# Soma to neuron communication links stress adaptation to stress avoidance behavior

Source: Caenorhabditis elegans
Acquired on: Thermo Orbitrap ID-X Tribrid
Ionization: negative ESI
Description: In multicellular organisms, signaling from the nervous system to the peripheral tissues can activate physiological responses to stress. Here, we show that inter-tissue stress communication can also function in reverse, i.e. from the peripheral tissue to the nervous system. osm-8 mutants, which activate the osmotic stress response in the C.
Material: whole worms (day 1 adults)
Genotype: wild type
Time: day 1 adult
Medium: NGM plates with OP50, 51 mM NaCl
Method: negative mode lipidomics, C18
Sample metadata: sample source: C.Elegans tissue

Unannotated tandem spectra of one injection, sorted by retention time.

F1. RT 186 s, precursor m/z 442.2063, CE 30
61.988 10%
105.901 10%
145.144 9%
201.835 10%
212.032 11%
442.208 100%

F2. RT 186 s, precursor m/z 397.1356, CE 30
59.014 26%
117.123 22%
225.008 100%
246.992 21%
255.994 25%
285.825 21%
302.779 25%
358.967 25%

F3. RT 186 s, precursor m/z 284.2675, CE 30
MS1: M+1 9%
59.014 10%
78.959 9%
167.130 9%
284.267 100%

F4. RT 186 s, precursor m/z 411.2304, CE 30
50.603 21%
56.394 18%
59.014 100%
59.186 19%
74.821 23%
92.455 21%
133.508 24%
260.816 18%
274.444 18%
294.569 20%

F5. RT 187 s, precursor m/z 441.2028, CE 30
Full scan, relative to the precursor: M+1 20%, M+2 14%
59.014 7%
131.136 4%
179.869 4%
396.298 5%
397.305 6%
441.204 100%

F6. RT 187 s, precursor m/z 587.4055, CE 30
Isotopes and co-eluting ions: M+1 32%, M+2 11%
70.094 7%
273.136 9%
288.292 100%
513.369 14%

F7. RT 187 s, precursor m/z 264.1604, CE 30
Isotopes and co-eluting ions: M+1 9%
50.828 14%
92.373 15%
93.641 15%
114.700 15%
264.161 100%

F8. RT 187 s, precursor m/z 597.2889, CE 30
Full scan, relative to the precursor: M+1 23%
76.697 82%
124.738 87%
286.036 81%
474.262 100%
557.268 92%

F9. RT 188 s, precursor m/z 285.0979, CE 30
59.014 100%
64.069 41%
87.009 63%
218.085 47%

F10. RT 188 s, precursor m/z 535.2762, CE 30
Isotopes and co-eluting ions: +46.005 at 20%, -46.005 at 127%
60.627 92%
61.922 100%
131.341 93%
255.051 94%
282.074 98%

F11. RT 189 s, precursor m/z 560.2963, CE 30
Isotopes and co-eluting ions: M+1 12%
281.249 100%
478.296 13%

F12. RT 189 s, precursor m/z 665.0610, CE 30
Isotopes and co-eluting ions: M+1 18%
77.886 55%
101.024 98%
115.040 100%
138.068 61%
142.048 61%
145.051 60%
256.047 68%
333.098 59%
380.741 67%

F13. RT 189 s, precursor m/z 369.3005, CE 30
59.014 24%
73.030 14%
264.778 13%
369.304 100%

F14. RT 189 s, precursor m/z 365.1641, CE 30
150.989 100%
164.902 15%
353.573 15%

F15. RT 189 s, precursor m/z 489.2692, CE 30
59.014 17%
87.009 7%
119.885 5%
121.030 12%
283.111 100%
470.982 6%
489.266 9%

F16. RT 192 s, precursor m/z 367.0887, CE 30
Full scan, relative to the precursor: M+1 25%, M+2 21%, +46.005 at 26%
74.022 7%
76.015 6%
177.789 8%
268.932 8%
351.059 13%
367.089 100%

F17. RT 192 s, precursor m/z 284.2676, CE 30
52.958 7%
59.014 9%
87.009 10%
284.267 100%

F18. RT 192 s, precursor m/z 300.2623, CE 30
59.014 100%
87.009 55%
112.050 37%
118.977 38%
143.070 44%
175.164 41%
300.264 67%

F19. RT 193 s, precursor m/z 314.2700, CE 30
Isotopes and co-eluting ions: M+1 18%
58.030 5%
59.014 21%
66.923 5%
70.030 72%
225.222 27%
254.250 11%
266.249 25%
282.246 12%
286.275 25%
314.273 100%

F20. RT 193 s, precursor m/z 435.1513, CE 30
59.014 100%
435.152 88%

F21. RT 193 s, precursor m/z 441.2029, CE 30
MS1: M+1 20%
59.014 5%
87.009 3%
119.050 4%
143.072 3%
199.046 4%
326.806 3%
397.304 4%
441.204 100%

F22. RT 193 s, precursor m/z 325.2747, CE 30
53.993 9%
55.908 9%
158.865 9%
265.862 9%
325.278 100%

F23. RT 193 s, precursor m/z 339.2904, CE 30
59.014 13%
77.070 12%
113.941 12%
244.218 12%
339.294 100%

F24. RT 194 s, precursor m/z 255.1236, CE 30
171.001 81%
255.123 100%

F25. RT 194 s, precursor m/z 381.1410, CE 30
90.051 9%
91.022 32%
159.085 100%
299.203 9%

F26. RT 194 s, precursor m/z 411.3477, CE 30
59.014 100%
60.888 14%
107.895 12%

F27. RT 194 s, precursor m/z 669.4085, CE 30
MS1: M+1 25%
141.017 100%
174.062 6%
336.212 7%
442.436 6%
446.113 7%

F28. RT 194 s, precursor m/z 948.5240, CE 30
139.074 47%
142.919 44%
281.251 52%
301.218 100%
346.310 47%
552.268 40%

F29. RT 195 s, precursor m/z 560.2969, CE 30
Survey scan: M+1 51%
281.209 4%
281.249 100%
282.252 4%
478.296 17%

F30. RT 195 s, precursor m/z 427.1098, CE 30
59.014 100%
367.093 68%

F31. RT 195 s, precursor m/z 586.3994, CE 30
224.070 13%
287.286 26%
288.293 100%
512.363 12%
513.370 53%

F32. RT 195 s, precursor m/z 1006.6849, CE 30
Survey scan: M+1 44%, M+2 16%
281.249 100%
282.253 5%
478.294 31%

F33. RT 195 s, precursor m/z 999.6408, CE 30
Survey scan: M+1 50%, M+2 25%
281.249 100%
282.253 6%
478.294 27%

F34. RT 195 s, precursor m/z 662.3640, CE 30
73.051 5%
89.864 5%
122.060 6%
141.017 100%
281.247 6%
451.857 6%

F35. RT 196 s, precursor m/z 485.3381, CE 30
59.014 11%
61.902 5%
113.920 5%
138.873 5%
288.293 100%
289.297 5%

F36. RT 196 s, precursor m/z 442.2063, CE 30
59.014 3%
189.044 3%
190.121 3%
220.234 3%
442.206 100%

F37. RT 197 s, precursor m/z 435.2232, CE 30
59.014 100%
142.744 21%
164.455 21%

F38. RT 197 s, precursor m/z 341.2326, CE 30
59.014 72%
127.041 48%
307.693 47%
341.230 100%

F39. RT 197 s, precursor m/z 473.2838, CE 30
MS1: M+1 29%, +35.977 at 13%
59.014 22%
62.931 5%
87.009 5%
250.288 5%
473.283 100%

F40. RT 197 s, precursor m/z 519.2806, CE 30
59.014 100%
89.754 37%
91.822 34%
397.789 40%
502.527 36%

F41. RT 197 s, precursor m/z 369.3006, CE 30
59.014 100%
255.194 35%
288.048 36%
351.293 40%

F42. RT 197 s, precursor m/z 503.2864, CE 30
59.014 100%
87.009 44%
276.046 42%
307.169 34%

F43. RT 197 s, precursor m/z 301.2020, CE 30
59.014 100%
87.009 29%
99.045 18%
127.041 14%

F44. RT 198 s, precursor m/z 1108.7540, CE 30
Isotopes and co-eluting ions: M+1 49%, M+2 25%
224.070 18%
260.198 5%
281.249 77%
282.250 7%
288.293 73%
506.325 91%
507.330 9%
513.370 100%
514.371 11%
946.002 6%

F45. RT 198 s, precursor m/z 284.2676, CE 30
52.009 8%
59.075 8%
284.267 100%

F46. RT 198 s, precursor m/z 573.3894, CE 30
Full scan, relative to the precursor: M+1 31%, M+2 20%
109.074 11%
136.020 10%
224.070 23%
281.249 20%
288.293 100%
513.369 54%
519.354 11%

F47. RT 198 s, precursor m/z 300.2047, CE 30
55.916 9%
59.014 23%
65.895 9%
90.960 9%
165.200 9%
300.206 100%

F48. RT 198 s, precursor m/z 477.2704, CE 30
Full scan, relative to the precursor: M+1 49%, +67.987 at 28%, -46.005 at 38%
59.014 9%
214.049 4%
281.248 100%

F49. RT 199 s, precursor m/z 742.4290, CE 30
177.611 78%
510.349 78%
640.701 100%

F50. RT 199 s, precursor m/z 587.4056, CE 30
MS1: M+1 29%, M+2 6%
224.069 10%
288.293 100%
289.296 5%
513.369 51%
514.372 4%

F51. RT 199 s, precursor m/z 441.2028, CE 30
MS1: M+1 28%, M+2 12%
59.014 5%
117.920 2%
118.126 2%
349.709 2%
397.301 2%
441.204 100%

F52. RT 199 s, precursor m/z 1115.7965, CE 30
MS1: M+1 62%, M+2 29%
128.880 4%
224.068 4%
267.892 4%
288.293 58%
444.443 4%
513.369 100%
514.372 11%

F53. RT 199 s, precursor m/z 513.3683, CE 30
224.070 11%
288.292 100%
289.295 5%
513.369 17%

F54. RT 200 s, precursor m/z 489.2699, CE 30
59.014 100%
87.009 44%
143.072 36%

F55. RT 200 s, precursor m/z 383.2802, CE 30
51.003 71%
159.085 100%
338.688 75%

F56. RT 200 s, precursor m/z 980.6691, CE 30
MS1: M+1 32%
255.233 100%
305.207 12%
452.279 100%
471.554 13%
490.102 13%

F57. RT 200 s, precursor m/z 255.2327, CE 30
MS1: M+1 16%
87.009 1%
255.232 100%

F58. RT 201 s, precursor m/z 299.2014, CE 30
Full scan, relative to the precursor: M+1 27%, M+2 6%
59.014 3%
87.009 3%
174.903 1%
217.002 3%
299.201 100%

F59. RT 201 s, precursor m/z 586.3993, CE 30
224.069 13%
287.286 31%
288.293 100%
512.362 16%
513.369 53%

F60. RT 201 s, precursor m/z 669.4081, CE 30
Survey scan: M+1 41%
86.158 5%
103.301 5%
141.017 100%
170.513 6%
282.069 6%
375.020 6%
